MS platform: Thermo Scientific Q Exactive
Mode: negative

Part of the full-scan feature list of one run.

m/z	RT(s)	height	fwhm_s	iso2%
237.091	699	1.3e5	6	-
405.104	699	1.2e5	29	-
501.215	699	1.1e5	6	-
360.152	699	1.0e5	8	-
263.016	699	1.0e5	6	-
495.229	699	1.0e5	6	-
182.057	699	8.5e4	7	-
132.030	699	8.4e4	6	-
221.066	699	7.6e4	7	-
82.030	699	7.5e4	13	-
370.026	699	7.0e4	6	-
201.113	699	6.4e4	7	-
112.104	699	6.2e4	7	-
229.007	699	6.1e4	8	-
152.071	699	5.7e4	8	-
354.032	699	5.2e4	8	-
399.117	699	5.2e4	6	-
130.051	699	5.1e4	14	-
426.073	699	5.1e4	7	-
432.083	699	5.0e4	10	-
211.109	699	4.6e4	7	-
336.134	699	4.4e4	8	-
313.931	699	4.0e4	6	-
399.096	699	3.9e4	22	-
110.025	699	3.9e4	33	-
141.030	699	3.8e4	17	-
126.019	700	2.9e5	13	-
119.050	700	2.2e5	27	-
327.063	700	1.8e5	7	-
334.137	700	1.4e5	10	-
108.022	700	1.2e5	8	-
232.038	700	1.1e5	8	-
423.175	700	1.1e5	6	-
94.030	700	1.0e5	11	-
182.009	700	9.0e4	7	-
79.957	700	8.1e4	6	-
398.124	700	8.1e4	17	-
200.968	700	6.1e4	6	-
109.029	700	6.1e4	7	-
425.007	700	5.0e4	8	-
112.937	700	4.5e4	6	-
107.050	700	3.7e4	30	-
420.104	701	2.8e5	10	-
221.951	701	1.4e5	11	-
111.020	701	1.3e5	31	-
313.119	701	1.0e5	13	-
108.029	701	9.9e4	14	-
181.966	701	8.1e4	6	-
125.035	701	7.7e4	8	-
482.123	701	7.2e4	6	-
263.082	701	5.4e4	33	-
199.097	701	4.9e4	8	-
129.019	701	4.6e4	10	-
183.102	701	4.4e4	66	-
463.107	701	4.4e4	8	-
149.060	701	4.0e4	106	-
281.107	703	1.8e5	15	-
148.040	703	9.0e4	37	-
215.837	703	8.4e4	50	-
81.046	703	8.1e4	8	-
235.181	703	6.3e4	21	-
190.039	703	6.3e4	18	-
173.082	703	5.0e4	16	-
297.145	703	4.5e4	6	-
294.029	703	4.3e4	17	-
213.015	703	3.8e4	27	-
309.171	703	3.6e4	20	-
172.007	703	3.6e4	8	-
238.025	704	2.6e5	37	38
379.112	704	2.0e5	8	-
274.061	704	1.8e5	15	-
155.082	704	1.6e5	10	-
393.086	704	1.4e5	8	-
166.983	704	1.3e5	56	-
236.105	704	1.3e5	18	-
349.091	704	1.0e5	10	-
247.990	704	8.2e4	23	-
215.997	704	8.0e4	11	-
329.152	704	6.7e4	14	-
137.892	704	6.6e4	24	-
415.067	704	6.5e4	13	-
395.082	704	6.0e4	6	-
379.091	704	5.8e4	8	-
236.063	704	5.0e4	20	-
534.151	704	5.0e4	11	-
251.097	704	5.0e4	10	-
260.007	704	4.7e4	40	-
320.028	704	4.6e4	23	-
227.005	704	4.4e4	41	-
414.129	704	4.3e4	21	-
232.012	704	4.2e4	11	-
327.181	704	4.1e4	24	-
341.109	704	3.7e4	7	-
255.132	706	3.2e5	11	-
156.064	706	2.3e5	13	-
135.894	706	1.9e5	27	-
258.083	706	1.5e5	18	-
254.106	706	1.5e5	11	-
233.150	706	1.4e5	10	-
319.127	706	1.3e5	8	-
99.926	706	1.1e5	23	-
315.113	706	1.1e5	8	-
236.096	706	9.9e4	14	-
232.050	706	9.6e4	17	-
192.061	706	8.6e4	11	-
95.980	706	8.0e4	30	-
214.048	706	7.9e4	10	-
173.004	706	7.7e4	14	-
121.014	706	6.8e4	20	-
225.051	706	5.8e4	15	-
327.086	706	5.5e4	13	-
170.082	706	5.4e4	24	-
441.081	706	5.3e4	8	-
331.118	706	5.2e4	7	-
401.130	706	4.7e4	7	-
118.051	706	4.5e4	18	-
289.108	706	4.2e4	6	-
125.097	706	4.1e4	129	-
220.147	706	3.7e4	18	-
292.033	707	1.3e5	13	-
157.098	707	1.2e5	11	-
356.171	707	9.5e4	24	-
103.004	707	9.5e4	33	-
139.043	707	6.2e4	16	-
96.977	707	6.0e4	30	-
100.933	707	5.6e4	11	-
220.971	707	5.3e4	16	-
78.919	707	5.1e4	27	-
127.051	707	5.0e4	8	-
482.114	707	4.7e4	20	-
212.834	707	4.6e4	15	-
352.093	707	4.5e4	7	-
425.123	707	4.4e4	21	-
173.957	707	4.1e4	20	-
315.141	707	4.1e4	10	-
337.136	707	4.1e4	11	-
214.833	707	3.8e4	20	-
123.946	707	3.8e4	39	-
209.154	707	3.8e4	33	-
198.954	707	3.7e4	17	-
123.858	707	3.7e4	23	-
173.056	708	3.0e5	7	-
76.970	708	1.9e5	30	-
174.030	708	1.6e5	17	-
238.067	708	1.2e5	16	-
121.944	708	8.7e4	26	-
200.054	708	8.6e4	17	-
215.032	708	8.0e4	14	-
132.900	708	6.7e4	30	-
242.051	708	6.5e4	20	-
119.947	710	2.5e5	24	-
92.928	710	1.2e5	18	-
80.917	710	5.6e4	44	-
185.082	710	4.9e4	43	-
295.125	710	4.2e4	13	-
171.066	711	1.8e5	13	-
127.076	711	9.2e4	16	-
120.016	711	8.8e4	18	-
94.925	711	8.3e4	18	-
280.078	711	6.2e4	18	-
180.030	711	4.2e4	33	-
314.053	711	3.9e4	16	-
172.958	713	4.1e5	28	-
154.947	713	2.2e5	28	-
225.015	713	2.0e5	18	-
222.015	713	1.3e5	24	-
114.056	713	7.5e4	20	-
176.027	713	5.5e4	18	-
126.950	713	4.0e4	34	-
121.072	713	3.6e4	81	-
208.934	714	3.6e5	24	-
210.931	714	1.3e5	26	-
250.981	714	1.2e5	31	-
201.049	714	1.0e5	19	-
183.004	714	8.4e4	47	-
166.014	714	7.6e4	41	-
262.028	714	5.1e4	14	-
209.934	714	4.3e4	20	-
304.039	714	4.0e4	17	-
236.953	715	1.6e5	31	-
210.999	715	1.5e5	37	-
195.906	715	7.6e4	28	-
232.979	715	6.5e4	30	-
272.883	715	5.0e4	20	-
224.056	715	4.8e4	10	-
165.019	717	2.4e5	14	-
139.999	717	7.7e4	9	-
286.912	717	5.9e4	14	-
188.905	717	5.6e4	33	-
252.978	717	4.8e4	30	-
204.970	718	9.6e4	17	-
181.009	720	1.6e5	20	-
196.994	720	1.5e5	31	-
232.924	720	4.6e4	19	-
162.960	720	4.0e4	19	-
99.006	721	2.8e5	36	-
187.097	721	1.2e5	10	-
313.931	721	8.6e4	14	-
246.981	723	7.1e4	33	-
256.995	723	4.8e4	20	-
